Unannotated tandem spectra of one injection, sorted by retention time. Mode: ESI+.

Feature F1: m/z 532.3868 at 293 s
| m/z | rel. int. |
|---|---|
| 177.1087 | 18 |
| 191.1005 | 13 |
| 194.0492 | 17 |
| 231.0829 | 15 |
| 243.1270 | 20 |
| 298.1353 | 14 |
| 358.6996 | 17 |
| 364.1909 | 46 |
| 372.1465 | 14 |
| 384.9902 | 15 |
| 427.1386 | 15 |
| 467.1758 | 14 |
| 468.2015 | 13 |
| 489.2166 | 37 |
| 529.8375 | 20 |
| 530.3412 | 35 |
| 530.8486 | 14 |
| 532.3809 | 100 |

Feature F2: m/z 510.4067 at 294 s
| m/z | rel. int. |
|---|---|
| 133.0851 | 5 |
| 192.1201 | 4 |
| 242.2489 | 14 |
| 243.2534 | 5 |
| 250.2160 | 3 |
| 253.1422 | 4 |
| 264.1792 | 4 |
| 267.1014 | 3 |
| 277.0729 | 4 |
| 314.2643 | 4 |
| 330.2961 | 6 |
| 346.2000 | 4 |
| 374.3341 | 3 |
| 420.3773 | 5 |
| 455.3484 | 3 |
| 508.3367 | 4 |
| 508.3877 | 14 |
| 510.4027 | 100 |

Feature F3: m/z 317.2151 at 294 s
| m/z | rel. int. |
|---|---|
| 109.0956 | 33 |
| 169.0991 | 27 |
| 172.1183 | 27 |
| 173.1355 | 29 |
| 179.1444 | 44 |
| 197.1429 | 29 |
| 215.1400 | 38 |
| 229.2108 | 27 |
| 231.1398 | 28 |
| 234.1006 | 23 |
| 243.1365 | 27 |
| 253.1889 | 41 |
| 255.2054 | 27 |
| 271.2044 | 100 |
| 271.2787 | 28 |
| 273.2234 | 45 |
| 299.1992 | 99 |
| 315.2098 | 33 |

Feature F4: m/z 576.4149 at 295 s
| m/z | rel. int. |
|---|---|
| 147.1054 | 15 |
| 177.1045 | 10 |
| 193.0492 | 19 |
| 206.0588 | 19 |
| 218.0949 | 9 |
| 244.1151 | 22 |
| 287.1536 | 9 |
| 325.1409 | 8 |
| 385.0757 | 10 |
| 399.2924 | 9 |
| 402.3000 | 10 |
| 407.2025 | 19 |
| 408.2171 | 100 |
| 412.1945 | 10 |
| 429.1103 | 9 |
| 444.3200 | 18 |
| 476.3573 | 9 |
| 556.3077 | 10 |

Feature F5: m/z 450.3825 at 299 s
| m/z | rel. int. |
|---|---|
| 99.0834 | 1 |
| 103.0756 | 1 |
| 117.0937 | 1 |
| 121.1059 | 1 |
| 191.1427 | 1 |
| 212.2364 | 34 |
| 213.2376 | 6 |
| 254.2462 | 2 |
| 407.3309 | 1 |
| 450.3782 | 100 |

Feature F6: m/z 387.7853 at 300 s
| m/z | rel. int. |
|---|---|
| 83.0551 | 37 |
| 89.0605 | 100 |
| 133.0863 | 80 |
| 151.0961 | 29 |
| 189.1115 | 30 |
| 194.0525 | 36 |
| 195.0545 | 37 |
| 217.1705 | 40 |
| 273.2540 | 36 |
| 304.2468 | 31 |
| 334.2186 | 37 |
| 347.2952 | 41 |
| 348.2588 | 38 |
| 361.3115 | 31 |
| 362.2991 | 33 |
| 364.2737 | 48 |
| 379.7901 | 35 |
| 387.7830 | 56 |

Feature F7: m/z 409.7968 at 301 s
| m/z | rel. int. |
|---|---|
| 89.0598 | 100 |
| 107.0605 | 34 |
| 133.0843 | 80 |
| 183.1330 | 37 |
| 193.0477 | 34 |
| 202.1653 | 26 |
| 204.0137 | 33 |
| 223.1815 | 33 |
| 233.1309 | 33 |
| 242.2185 | 26 |
| 264.2001 | 28 |
| 276.2165 | 72 |
| 280.1465 | 33 |
| 312.7427 | 49 |
| 335.2566 | 42 |
| 348.2694 | 45 |
| 360.2109 | 44 |
| 391.0993 | 27 |

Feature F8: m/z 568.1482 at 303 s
| m/z | rel. int. |
|---|---|
| 87.0463 | 16 |
| 115.0764 | 15 |
| 131.0730 | 16 |
| 149.0262 | 18 |
| 174.0720 | 16 |
| 191.1112 | 15 |
| 193.0497 | 100 |
| 199.1028 | 17 |
| 203.1287 | 16 |
| 230.2464 | 16 |
| 231.2531 | 29 |
| 355.7048 | 16 |
| 385.1036 | 22 |
| 386.0966 | 25 |
| 533.1013 | 35 |
| 551.1164 | 20 |
| 565.3669 | 20 |
| 566.3442 | 30 |

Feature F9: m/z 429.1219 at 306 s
| m/z | rel. int. |
|---|---|
| 107.0876 | 4 |
| 147.1022 | 3 |
| 148.1220 | 3 |
| 193.0500 | 12 |
| 219.0703 | 6 |
| 237.0747 | 4 |
| 269.1714 | 5 |
| 332.1342 | 4 |
| 335.2053 | 3 |
| 341.0656 | 8 |
| 352.1903 | 4 |
| 385.0923 | 17 |
| 386.0929 | 6 |
| 391.1278 | 3 |
| 397.2713 | 4 |
| 426.2533 | 4 |
| 427.2490 | 15 |
| 429.1210 | 100 |

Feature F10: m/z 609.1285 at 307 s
| m/z | rel. int. |
|---|---|
| 129.0932 | 35 |
| 149.0125 | 45 |
| 175.1083 | 41 |
| 177.1158 | 37 |
| 193.0461 | 70 |
| 206.0621 | 40 |
| 251.0536 | 36 |
| 252.1444 | 32 |
| 254.1433 | 38 |
| 293.0914 | 57 |
| 313.0650 | 32 |
| 385.0919 | 69 |
| 457.2188 | 43 |
| 458.2199 | 33 |
| 509.2791 | 43 |
| 522.2632 | 36 |
| 566.6653 | 32 |
| 607.4135 | 100 |

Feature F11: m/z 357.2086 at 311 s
| m/z | rel. int. |
|---|---|
| 133.0666 | 3 |
| 186.0949 | 4 |
| 245.0344 | 2 |
| 247.0654 | 3 |
| 271.2000 | 5 |
| 272.2050 | 2 |
| 275.2865 | 4 |
| 276.2729 | 2 |
| 295.2242 | 3 |
| 297.1401 | 5 |
| 299.2045 | 3 |
| 313.2178 | 2 |
| 317.2161 | 2 |
| 339.1910 | 27 |
| 340.2023 | 8 |
| 355.1314 | 3 |
| 355.1897 | 4 |
| 357.2038 | 100 |

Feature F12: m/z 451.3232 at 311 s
| m/z | rel. int. |
|---|---|
| 127.1482 | 4 |
| 131.1006 | 5 |
| 175.1055 | 7 |
| 211.2031 | 4 |
| 221.0804 | 4 |
| 239.1470 | 7 |
| 241.1827 | 5 |
| 254.2141 | 5 |
| 268.2613 | 100 |
| 269.2665 | 18 |
| 295.1894 | 5 |
| 295.2504 | 4 |
| 355.1550 | 4 |
| 379.2266 | 5 |
| 388.1125 | 6 |
| 392.1784 | 4 |
| 416.7166 | 4 |
| 449.3978 | 4 |

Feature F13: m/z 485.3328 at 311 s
| m/z | rel. int. |
|---|---|
| 87.0524 | 11 |
| 101.0590 | 12 |
| 102.1003 | 11 |
| 125.0960 | 12 |
| 147.1001 | 11 |
| 177.1120 | 11 |
| 179.1447 | 10 |
| 180.0391 | 11 |
| 184.1156 | 11 |
| 185.1332 | 11 |
| 187.1482 | 15 |
| 189.1478 | 12 |
| 245.1936 | 12 |
| 357.2093 | 15 |
| 373.1577 | 12 |
| 483.1997 | 11 |
| 483.3013 | 10 |
| 485.3294 | 100 |

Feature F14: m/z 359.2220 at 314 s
| m/z | rel. int. |
|---|---|
| 87.0472 | 46 |
| 135.1170 | 34 |
| 163.0594 | 31 |
| 240.1875 | 37 |
| 241.2133 | 25 |
| 273.2252 | 38 |
| 279.2365 | 28 |
| 297.2593 | 25 |
| 301.2176 | 32 |
| 302.0715 | 36 |
| 309.0444 | 23 |
| 315.2203 | 29 |
| 318.2033 | 24 |
| 339.2639 | 33 |
| 342.2907 | 40 |
| 357.1585 | 23 |
| 357.2014 | 100 |
| 357.2594 | 27 |

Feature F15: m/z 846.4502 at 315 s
| m/z | rel. int. |
|---|---|
| 144.0758 | 9 |
| 183.1800 | 11 |
| 193.0574 | 10 |
| 281.1442 | 13 |
| 299.1432 | 9 |
| 357.1948 | 10 |
| 359.2194 | 12 |
| 415.2102 | 100 |
| 416.2162 | 44 |
| 417.2230 | 10 |
| 432.2341 | 43 |
| 433.2356 | 18 |
| 437.1892 | 19 |
| 467.3431 | 9 |
| 543.9630 | 12 |
| 675.9727 | 8 |
| 676.0110 | 9 |
| 807.9875 | 22 |

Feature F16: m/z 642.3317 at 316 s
| m/z | rel. int. |
|---|---|
| 133.0917 | 10 |
| 144.0760 | 8 |
| 177.1080 | 8 |
| 189.1305 | 7 |
| 193.0466 | 8 |
| 212.1287 | 6 |
| 265.1650 | 6 |
| 302.0811 | 7 |
| 309.0571 | 6 |
| 325.1819 | 8 |
| 338.2426 | 7 |
| 359.0693 | 6 |
| 437.1932 | 100 |
| 438.1971 | 15 |
| 439.2037 | 7 |
| 560.4096 | 28 |
| 640.3800 | 7 |
| 640.4560 | 10 |

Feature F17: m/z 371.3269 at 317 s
| m/z | rel. int. |
|---|---|
| 99.1061 | 21 |
| 147.0343 | 20 |
| 167.1146 | 72 |
| 168.1080 | 26 |
| 212.2279 | 27 |
| 213.1634 | 21 |
| 255.1337 | 24 |
| 268.2758 | 100 |
| 269.2440 | 28 |
| 305.2617 | 23 |
| 307.2286 | 21 |
| 323.1878 | 23 |
| 332.7444 | 24 |
| 335.2023 | 24 |
| 336.1889 | 20 |
| 353.2126 | 20 |
| 353.2617 | 22 |
| 355.2527 | 21 |

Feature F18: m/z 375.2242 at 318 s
| m/z | rel. int. |
|---|---|
| 132.0972 | 31 |
| 143.0825 | 29 |
| 159.1212 | 35 |
| 184.1060 | 35 |
| 185.0629 | 35 |
| 189.1638 | 30 |
| 194.1340 | 32 |
| 213.1251 | 28 |
| 236.0959 | 31 |
| 267.1802 | 29 |
| 270.2405 | 41 |
| 271.2400 | 28 |
| 295.1686 | 32 |
| 314.2632 | 100 |
| 329.1810 | 36 |
| 359.2220 | 52 |
| 373.1949 | 71 |
| 373.2698 | 49 |

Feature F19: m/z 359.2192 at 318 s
| m/z | rel. int. |
|---|---|
| 109.1014 | 43 |
| 133.0815 | 31 |
| 145.1014 | 30 |
| 159.1057 | 42 |
| 160.1717 | 49 |
| 179.1797 | 40 |
| 227.0974 | 41 |
| 234.1186 | 29 |
| 251.1355 | 38 |
| 297.1670 | 36 |
| 299.1942 | 29 |
| 306.1956 | 42 |
| 313.1858 | 37 |
| 319.2149 | 49 |
| 322.0917 | 31 |
| 341.2007 | 18 |
| 351.6935 | 48 |
| 357.1899 | 100 |

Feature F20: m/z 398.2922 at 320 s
| m/z | rel. int. |
|---|---|
| 80.9580 | 44 |
| 167.9580 | 52 |
| 191.0934 | 50 |
| 191.1791 | 56 |
| 228.1108 | 45 |
| 253.1462 | 47 |
| 275.1938 | 45 |
| 277.2012 | 45 |
| 281.1217 | 56 |
| 282.1285 | 53 |
| 320.2243 | 57 |
| 339.1919 | 49 |
| 359.2162 | 100 |
| 361.2334 | 57 |
| 375.2314 | 61 |
| 380.0499 | 54 |
| 396.2596 | 52 |
| 396.7475 | 62 |

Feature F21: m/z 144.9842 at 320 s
| m/z | rel. int. |
|---|---|
| 103.9557 | 19 |
| 121.9666 | 100 |
| 122.0309 | 6 |
| 122.9665 | 10 |
| 131.9624 | 16 |
| 144.9808 | 97 |

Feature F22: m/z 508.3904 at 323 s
| m/z | rel. int. |
|---|---|
| 189.1523 | 10 |
| 270.2405 | 12 |
| 277.1160 | 9 |
| 314.2700 | 56 |
| 315.2718 | 12 |
| 326.2189 | 14 |
| 349.1820 | 11 |
| 358.2956 | 100 |
| 359.3003 | 20 |
| 402.3169 | 55 |
| 402.3582 | 10 |
| 403.3271 | 19 |
| 446.3509 | 29 |
| 490.3705 | 24 |
| 491.3719 | 11 |
| 506.2823 | 12 |
| 506.3311 | 9 |
| 508.3869 | 34 |

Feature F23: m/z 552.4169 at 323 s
| m/z | rel. int. |
|---|---|
| 133.0879 | 6 |
| 147.1004 | 6 |
| 193.0460 | 5 |
| 226.2239 | 6 |
| 264.1788 | 9 |
| 270.2409 | 8 |
| 314.2729 | 40 |
| 317.2148 | 5 |
| 358.2953 | 69 |
| 359.2982 | 21 |
| 402.3221 | 100 |
| 403.3273 | 9 |
| 404.3347 | 13 |
| 446.3462 | 35 |
| 447.3524 | 5 |
| 490.3764 | 11 |
| 534.3935 | 9 |
| 552.4090 | 41 |

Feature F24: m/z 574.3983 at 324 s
| m/z | rel. int. |
|---|---|
| 120.9563 | 3 |
| 138.0920 | 5 |
| 161.1101 | 3 |
| 228.1261 | 3 |
| 233.0690 | 4 |
| 238.1408 | 3 |
| 261.1284 | 4 |
| 287.1871 | 4 |
| 289.1505 | 12 |
| 309.1947 | 3 |
| 311.1347 | 6 |
| 330.1810 | 6 |
| 359.1831 | 4 |
| 430.7655 | 4 |
| 527.7786 | 4 |
| 552.4922 | 3 |
| 572.4070 | 4 |
| 574.3925 | 100 |

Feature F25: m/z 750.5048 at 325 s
| m/z | rel. int. |
|---|---|
| 115.1114 | 4 |
| 133.0860 | 6 |
| 161.1173 | 5 |
| 217.1058 | 5 |
| 249.1688 | 4 |
| 307.9737 | 4 |
| 359.2264 | 4 |
| 386.3301 | 12 |
| 403.2566 | 6 |
| 413.7396 | 5 |
| 417.1749 | 5 |
| 487.7245 | 5 |
| 526.3264 | 5 |
| 692.2932 | 4 |
| 699.2235 | 4 |
| 714.3198 | 4 |
| 748.5336 | 18 |
| 750.5004 | 100 |

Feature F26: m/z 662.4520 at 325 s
| m/z | rel. int. |
|---|---|
| 89.0642 | 4 |
| 173.0698 | 5 |
| 177.1091 | 5 |
| 199.1092 | 5 |
| 302.0727 | 5 |
| 313.9125 | 4 |
| 327.1965 | 14 |
| 343.2186 | 4 |
| 359.2072 | 5 |
| 391.1964 | 4 |
| 402.0799 | 4 |
| 487.6674 | 5 |
| 487.7333 | 4 |
| 556.3687 | 4 |
| 635.3740 | 5 |
| 659.4053 | 4 |
| 660.4900 | 7 |
| 662.4445 | 100 |

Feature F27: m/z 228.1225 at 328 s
| m/z | rel. int. |
|---|---|
| 90.9741 | 13 |
| 118.9443 | 23 |
| 138.9633 | 23 |
| 149.8177 | 4 |
| 176.9861 | 16 |
| 223.0157 | 10 |
| 228.1262 | 100 |

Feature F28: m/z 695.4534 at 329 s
| m/z | rel. int. |
|---|---|
| 103.0779 | 19 |
| 104.0956 | 14 |
| 115.9560 | 12 |
| 117.1018 | 12 |
| 158.0895 | 13 |
| 298.0372 | 13 |
| 320.0725 | 12 |
| 341.2083 | 14 |
| 357.2077 | 14 |
| 358.2016 | 12 |
| 358.7356 | 12 |
| 359.2228 | 100 |
| 360.2163 | 26 |
| 432.2906 | 14 |
| 527.9831 | 16 |
| 693.1022 | 16 |
| 693.4509 | 43 |
| 695.4431 | 21 |

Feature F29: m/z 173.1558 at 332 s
| m/z | rel. int. |
|---|---|
| 89.0608 | 35 |
| 97.0660 | 28 |
| 103.0759 | 85 |
| 131.9321 | 36 |
| 131.9977 | 20 |
| 155.1478 | 28 |
| 173.1534 | 100 |

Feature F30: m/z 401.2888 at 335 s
| m/z | rel. int. |
|---|---|
| 105.0678 | 6 |
| 136.9202 | 6 |
| 156.1193 | 6 |
| 161.1286 | 8 |
| 186.0213 | 7 |
| 215.1741 | 5 |
| 261.0308 | 6 |
| 323.2140 | 6 |
| 327.2044 | 10 |
| 333.2425 | 8 |
| 340.2065 | 9 |
| 356.2711 | 7 |
| 358.2684 | 6 |
| 380.1684 | 7 |
| 384.2213 | 7 |
| 384.2880 | 5 |
| 399.1851 | 6 |
| 401.2849 | 100 |

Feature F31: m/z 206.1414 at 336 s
| m/z | rel. int. |
|---|---|
| 76.0719 | 48 |
| 102.0539 | 78 |
| 126.0935 | 41 |
| 170.1186 | 33 |
| 188.1302 | 100 |
| 189.1370 | 34 |

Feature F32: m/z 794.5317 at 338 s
| m/z | rel. int. |
|---|---|
| 89.0625 | 4 |
| 133.0985 | 4 |
| 147.1072 | 5 |
| 161.1284 | 5 |
| 175.0984 | 5 |
| 205.1320 | 4 |
| 277.1485 | 4 |
| 298.9203 | 5 |
| 315.2647 | 5 |
| 376.6522 | 5 |
| 466.1490 | 5 |
| 493.3772 | 4 |
| 737.9022 | 4 |
| 775.6261 | 4 |
| 790.5063 | 6 |
| 791.3969 | 4 |
| 792.5701 | 6 |
| 794.5232 | 100 |

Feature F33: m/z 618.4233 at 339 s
| m/z | rel. int. |
|---|---|
| 122.0728 | 4 |
| 145.1374 | 4 |
| 183.9575 | 2 |
| 253.1732 | 2 |
| 265.0515 | 3 |
| 285.6977 | 3 |
| 331.9516 | 2 |
| 351.9529 | 3 |
| 358.2121 | 3 |
| 365.2595 | 3 |
| 373.0299 | 3 |
| 405.2481 | 2 |
| 490.3764 | 3 |
| 498.3121 | 2 |
| 588.1069 | 2 |
| 616.4131 | 4 |
| 616.4580 | 4 |
| 618.4195 | 100 |

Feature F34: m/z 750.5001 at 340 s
| m/z | rel. int. |
|---|---|
| 147.0697 | 13 |
| 193.0453 | 13 |
| 193.1222 | 10 |
| 253.1962 | 10 |
| 254.2508 | 11 |
| 257.1877 | 11 |
| 288.0275 | 11 |
| 374.0674 | 12 |
| 400.2739 | 10 |
| 405.1691 | 9 |
| 437.2373 | 12 |
| 470.9429 | 10 |
| 481.2585 | 10 |
| 503.3448 | 13 |
| 670.5951 | 13 |
| 744.4620 | 13 |
| 746.9826 | 14 |
| 750.5013 | 100 |

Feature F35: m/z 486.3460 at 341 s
| m/z | rel. int. |
|---|---|
| 175.0973 | 7 |
| 182.9963 | 8 |
| 191.1401 | 9 |
| 203.1376 | 12 |
| 249.1413 | 8 |
| 269.1333 | 8 |
| 318.2183 | 10 |
| 357.1685 | 8 |
| 398.1880 | 8 |
| 405.0941 | 11 |
| 415.2512 | 9 |
| 444.1485 | 8 |
| 446.1190 | 8 |
| 467.3445 | 8 |
| 481.2545 | 8 |
| 484.3857 | 11 |
| 484.7714 | 8 |
| 486.3404 | 100 |

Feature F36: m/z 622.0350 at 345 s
| m/z | rel. int. |
|---|---|
| 157.1004 | 4 |
| 200.1323 | 4 |
| 245.9346 | 5 |
| 287.2026 | 5 |
| 291.9395 | 6 |
| 297.2011 | 14 |
| 298.2061 | 6 |
| 299.2119 | 7 |
| 309.9445 | 4 |
| 319.2236 | 8 |
| 331.9635 | 4 |
| 347.1690 | 4 |
| 393.1153 | 4 |
| 393.9677 | 4 |
| 478.0147 | 4 |
| 539.9997 | 5 |
| 620.4000 | 8 |
| 622.0270 | 100 |

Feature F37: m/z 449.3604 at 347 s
| m/z | rel. int. |
|---|---|
| 129.0533 | 22 |
| 165.0763 | 20 |
| 201.0171 | 22 |
| 221.1310 | 22 |
| 238.2211 | 26 |
| 255.2419 | 49 |
| 255.2866 | 19 |
| 282.2264 | 21 |
| 285.1719 | 18 |
| 303.1608 | 19 |
| 319.2213 | 20 |
| 351.2735 | 19 |
| 406.3540 | 100 |
| 408.3561 | 20 |
| 415.2640 | 18 |
| 429.1317 | 24 |
| 429.3059 | 19 |
| 449.3596 | 29 |

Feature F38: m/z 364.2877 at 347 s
| m/z | rel. int. |
|---|---|
| 122.1071 | 22 |
| 137.1390 | 16 |
| 151.1267 | 22 |
| 167.1038 | 22 |
| 232.2140 | 19 |
| 273.2199 | 34 |
| 274.2177 | 18 |
| 276.2686 | 17 |
| 277.1775 | 17 |
| 299.1995 | 30 |
| 301.2017 | 23 |
| 313.1728 | 18 |
| 318.2141 | 22 |
| 319.2223 | 100 |
| 320.2292 | 16 |
| 321.2432 | 30 |
| 325.1385 | 54 |
| 342.6877 | 18 |

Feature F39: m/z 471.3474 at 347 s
| m/z | rel. int. |
|---|---|
| 123.1153 | 83 |
| 133.0863 | 100 |
| 147.1034 | 69 |
| 150.0598 | 60 |
| 158.0906 | 59 |
| 171.9951 | 64 |
| 191.1287 | 61 |
| 195.1383 | 72 |
| 197.1461 | 78 |
| 231.1831 | 66 |
| 263.8177 | 86 |
| 372.1662 | 78 |
| 392.3053 | 71 |
| 405.2481 | 73 |
| 407.1496 | 64 |
| 428.3178 | 71 |
| 429.1916 | 60 |
| 469.3109 | 61 |

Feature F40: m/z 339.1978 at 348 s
| m/z | rel. int. |
|---|---|
| 164.8767 | 3 |
| 198.0534 | 6 |
| 199.1273 | 1 |
| 232.2091 | 2 |
| 238.2268 | 6 |
| 255.0953 | 4 |
| 255.2292 | 5 |
| 274.1662 | 5 |
| 276.2447 | 3 |
| 277.1542 | 6 |
| 277.2275 | 6 |
| 291.2287 | 1 |
| 295.1953 | 3 |
| 303.2387 | 3 |
| 320.2282 | 5 |
| 323.2465 | 5 |
| 337.1776 | 5 |
| 339.2016 | 100 |

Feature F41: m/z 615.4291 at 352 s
| m/z | rel. int. |
|---|---|
| 103.0773 | 6 |
| 133.0827 | 8 |
| 147.0973 | 5 |
| 177.1181 | 8 |
| 270.2458 | 8 |
| 293.1988 | 5 |
| 297.2000 | 89 |
| 298.2080 | 12 |
| 319.2343 | 6 |
| 320.2500 | 5 |
| 339.1926 | 10 |
| 341.2068 | 100 |
| 342.2061 | 26 |
| 343.2050 | 6 |
| 382.2323 | 25 |
| 569.3044 | 5 |
| 596.4294 | 9 |
| 613.4094 | 6 |

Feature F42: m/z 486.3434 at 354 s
| m/z | rel. int. |
|---|---|
| 127.1474 | 57 |
| 133.0833 | 75 |
| 147.1050 | 58 |
| 177.1255 | 100 |
| 229.1585 | 43 |
| 247.0431 | 45 |
| 297.2082 | 51 |
| 326.6763 | 44 |
| 343.1890 | 45 |
| 344.2330 | 60 |
| 387.1885 | 42 |
| 428.3257 | 73 |
| 429.3462 | 52 |
| 459.2813 | 52 |
| 467.3940 | 46 |
| 482.2433 | 52 |
| 483.7902 | 51 |
| 484.3237 | 100 |

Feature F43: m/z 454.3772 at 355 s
| m/z | rel. int. |
|---|---|
| 107.0859 | 10 |
| 129.0938 | 11 |
| 133.0844 | 10 |
| 193.0547 | 10 |
| 215.1785 | 25 |
| 221.1227 | 10 |
| 221.1961 | 12 |
| 243.2148 | 14 |
| 244.0775 | 10 |
| 273.2393 | 10 |
| 274.2197 | 10 |
| 277.2333 | 16 |
| 290.1533 | 10 |
| 397.3100 | 10 |
| 425.3456 | 11 |
| 437.3395 | 100 |
| 438.3538 | 15 |
| 454.3813 | 59 |

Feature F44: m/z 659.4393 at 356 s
| m/z | rel. int. |
|---|---|
| 319.2315 | 3 |
| 339.1944 | 4 |
| 341.2083 | 100 |
| 342.2126 | 22 |
| 343.2200 | 3 |
| 382.2339 | 12 |
| 659.4299 | 4 |

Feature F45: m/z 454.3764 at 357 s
| m/z | rel. int. |
|---|---|
| 89.0654 | 32 |
| 99.0809 | 36 |
| 177.1537 | 38 |
| 213.2038 | 32 |
| 229.2149 | 96 |
| 237.0201 | 31 |
| 261.0549 | 36 |
| 346.1572 | 30 |
| 348.8661 | 29 |
| 350.7134 | 33 |
| 365.1083 | 31 |
| 391.1432 | 49 |
| 409.1753 | 33 |
| 419.3148 | 34 |
| 432.1804 | 53 |
| 437.3405 | 100 |
| 438.3542 | 53 |
| 451.2659 | 54 |

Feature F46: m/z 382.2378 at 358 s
| m/z | rel. int. |
|---|---|
| 177.1159 | 4 |
| 191.1564 | 4 |
| 195.1095 | 4 |
| 206.0162 | 4 |
| 212.2291 | 5 |
| 240.2234 | 7 |
| 314.2125 | 4 |
| 319.2257 | 5 |
| 320.2181 | 4 |
| 339.1996 | 3 |
| 340.2047 | 4 |
| 341.2077 | 100 |
| 342.2126 | 27 |
| 343.2200 | 10 |
| 349.2328 | 5 |
| 382.2324 | 26 |

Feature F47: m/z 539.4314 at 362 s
| m/z | rel. int. |
|---|---|
| 240.2297 | 100 |
| 241.2310 | 14 |
| 254.2446 | 31 |
| 255.2458 | 5 |
| 494.4000 | 4 |
| 522.3943 | 80 |
| 523.3981 | 28 |
| 524.4057 | 6 |
| 536.4039 | 5 |
| 537.4129 | 3 |

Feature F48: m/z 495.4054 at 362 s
| m/z | rel. int. |
|---|---|
| 240.2316 | 100 |
| 241.2352 | 16 |
| 254.2462 | 16 |
| 255.2513 | 8 |
| 450.3814 | 6 |
| 478.3716 | 81 |
| 479.3773 | 20 |

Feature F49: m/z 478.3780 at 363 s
| m/z | rel. int. |
|---|---|
| 133.0850 | 5 |
| 182.0493 | 5 |
| 212.2409 | 5 |
| 240.2330 | 100 |
| 241.2302 | 12 |
| 242.2415 | 7 |
| 254.1453 | 5 |
| 285.2729 | 5 |
| 302.0667 | 5 |
| 309.6951 | 4 |
| 351.2992 | 5 |
| 363.2031 | 6 |
| 399.3174 | 7 |
| 434.3549 | 12 |
| 434.4390 | 5 |
| 450.3767 | 8 |
| 467.7760 | 5 |
| 475.6997 | 5 |

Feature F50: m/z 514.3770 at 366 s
| m/z | rel. int. |
|---|---|
| 167.1044 | 9 |
| 175.1468 | 7 |
| 177.1141 | 11 |
| 181.1230 | 8 |
| 187.1500 | 20 |
| 191.1338 | 7 |
| 203.1806 | 8 |
| 235.1768 | 8 |
| 261.1319 | 10 |
| 393.3132 | 15 |
| 403.2330 | 7 |
| 411.3415 | 11 |
| 425.3475 | 13 |
| 439.3256 | 10 |
| 457.3321 | 27 |
| 471.3409 | 54 |
| 499.3341 | 7 |
| 514.3696 | 100 |

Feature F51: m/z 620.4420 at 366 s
| m/z | rel. int. |
|---|---|
| 89.0586 | 8 |
| 133.0862 | 16 |
| 177.1141 | 13 |
| 203.1923 | 10 |
| 233.1915 | 16 |
| 269.9406 | 10 |
| 277.2111 | 13 |
| 331.2035 | 10 |
| 537.3215 | 10 |
| 539.9993 | 15 |
| 541.0197 | 10 |
| 577.1464 | 9 |
| 578.0642 | 9 |
| 603.3973 | 22 |
| 603.4526 | 11 |
| 604.3905 | 10 |
| 618.4071 | 13 |
| 620.4422 | 100 |

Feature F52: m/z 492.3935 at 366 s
| m/z | rel. int. |
|---|---|
| 143.1138 | 16 |
| 165.0974 | 26 |
| 173.0886 | 16 |
| 177.1013 | 16 |
| 177.1685 | 13 |
| 234.1985 | 21 |
| 254.2415 | 100 |
| 255.2472 | 21 |
| 285.1447 | 25 |
| 287.1573 | 16 |
| 373.2020 | 32 |
| 409.1348 | 15 |
| 456.2776 | 15 |
| 456.3021 | 17 |
| 471.3493 | 13 |
| 472.3331 | 15 |
| 489.3347 | 16 |
| 490.3148 | 19 |

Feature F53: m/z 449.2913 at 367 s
| m/z | rel. int. |
|---|---|
| 89.0637 | 35 |
| 103.0743 | 43 |
| 113.1369 | 18 |
| 129.0886 | 21 |
| 133.0883 | 37 |
| 177.0940 | 31 |
| 189.1594 | 18 |
| 201.1583 | 22 |
| 222.1471 | 18 |
| 249.0650 | 26 |
| 252.9358 | 17 |
| 254.2483 | 100 |
| 255.2446 | 26 |
| 282.2072 | 22 |
| 285.2591 | 20 |
| 323.1182 | 16 |
| 331.2034 | 18 |
| 389.2877 | 16 |

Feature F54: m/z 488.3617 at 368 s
| m/z | rel. int. |
|---|---|
| 121.0692 | 20 |
| 133.0835 | 18 |
| 133.0950 | 19 |
| 168.1396 | 17 |
| 191.1402 | 20 |
| 276.9978 | 18 |
| 298.2218 | 19 |
| 323.2098 | 19 |
| 359.2133 | 36 |
| 373.2372 | 23 |
| 384.1226 | 19 |
| 405.2501 | 18 |
| 453.3517 | 24 |
| 461.2407 | 18 |
| 469.3378 | 18 |
| 471.3334 | 100 |
| 486.3238 | 22 |
| 488.3591 | 66 |

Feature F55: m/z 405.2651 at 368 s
| m/z | rel. int. |
|---|---|
| 111.9857 | 9 |
| 183.1724 | 9 |
| 211.1347 | 8 |
| 247.1427 | 7 |
| 254.1808 | 9 |
| 254.2461 | 86 |
| 280.0558 | 8 |
| 293.1272 | 9 |
| 318.9126 | 9 |
| 343.2206 | 11 |
| 345.1946 | 11 |
| 347.1276 | 10 |
| 353.2564 | 12 |
| 359.3018 | 8 |
| 363.3379 | 11 |
| 367.2265 | 6 |
| 383.1714 | 8 |
| 405.2598 | 100 |

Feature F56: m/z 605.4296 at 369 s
| m/z | rel. int. |
|---|---|
| 89.0611 | 20 |
| 133.0860 | 33 |
| 157.1254 | 15 |
| 177.1114 | 30 |
| 191.1355 | 14 |
| 219.1221 | 14 |
| 227.1289 | 15 |
| 233.2000 | 19 |
| 265.1612 | 13 |
| 268.1296 | 12 |
| 275.1468 | 11 |
| 277.2294 | 15 |
| 295.2173 | 14 |
| 321.2513 | 14 |
| 491.2853 | 30 |
| 602.4116 | 17 |
| 603.3265 | 20 |
| 603.4097 | 100 |

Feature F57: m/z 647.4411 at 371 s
| m/z | rel. int. |
|---|---|
| 133.0885 | 100 |
| 147.1033 | 46 |
| 193.1198 | 71 |
| 199.1450 | 45 |
| 221.1377 | 57 |
| 229.2131 | 81 |
| 233.1933 | 67 |
| 249.1381 | 49 |
| 249.1667 | 46 |
| 258.1794 | 57 |
| 277.2159 | 63 |
| 282.6858 | 48 |
| 317.2057 | 61 |
| 325.2132 | 52 |
| 329.2032 | 69 |
| 339.1604 | 47 |
| 343.2181 | 55 |
| 644.4849 | 58 |

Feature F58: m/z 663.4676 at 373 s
| m/z | rel. int. |
|---|---|
| 89.0608 | 12 |
| 95.0493 | 7 |
| 133.0882 | 20 |
| 149.1015 | 10 |
| 233.1916 | 9 |
| 277.2134 | 8 |
| 325.2111 | 46 |
| 326.2140 | 17 |
| 341.2057 | 16 |
| 342.2088 | 13 |
| 343.2234 | 100 |
| 344.2279 | 22 |
| 366.2462 | 8 |
| 384.2460 | 14 |
| 647.4368 | 12 |
| 648.4403 | 9 |
| 661.4012 | 9 |
| 661.4524 | 7 |

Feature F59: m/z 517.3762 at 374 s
| m/z | rel. int. |
|---|---|
| 89.0597 | 3 |
| 133.0848 | 4 |
| 147.0836 | 2 |
| 178.1041 | 2 |
| 227.1995 | 28 |
| 228.2103 | 5 |
| 230.2101 | 2 |
| 231.1236 | 2 |
| 234.1906 | 3 |
| 259.2279 | 2 |
| 367.2367 | 3 |
| 461.2764 | 2 |
| 497.2435 | 2 |
| 508.3237 | 2 |
| 508.7887 | 2 |
| 514.3664 | 4 |
| 515.3540 | 3 |
| 517.3685 | 100 |

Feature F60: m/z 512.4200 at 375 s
| m/z | rel. int. |
|---|---|
| 185.1877 | 20 |
| 185.2105 | 17 |
| 189.1451 | 18 |
| 205.1596 | 16 |
| 227.2036 | 26 |
| 228.1249 | 17 |
| 229.2195 | 47 |
| 255.1783 | 19 |
| 268.1399 | 18 |
| 277.2124 | 20 |
| 429.3118 | 72 |
| 430.3225 | 54 |
| 431.3225 | 26 |
| 480.7369 | 17 |
| 493.3576 | 18 |
| 495.3849 | 100 |
| 496.3807 | 44 |
| 512.4124 | 99 |

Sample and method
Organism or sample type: Homo sapiens
Mass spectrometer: maXis
Preparation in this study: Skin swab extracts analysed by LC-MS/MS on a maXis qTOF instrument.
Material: skin swab extract
Title: skin swabs
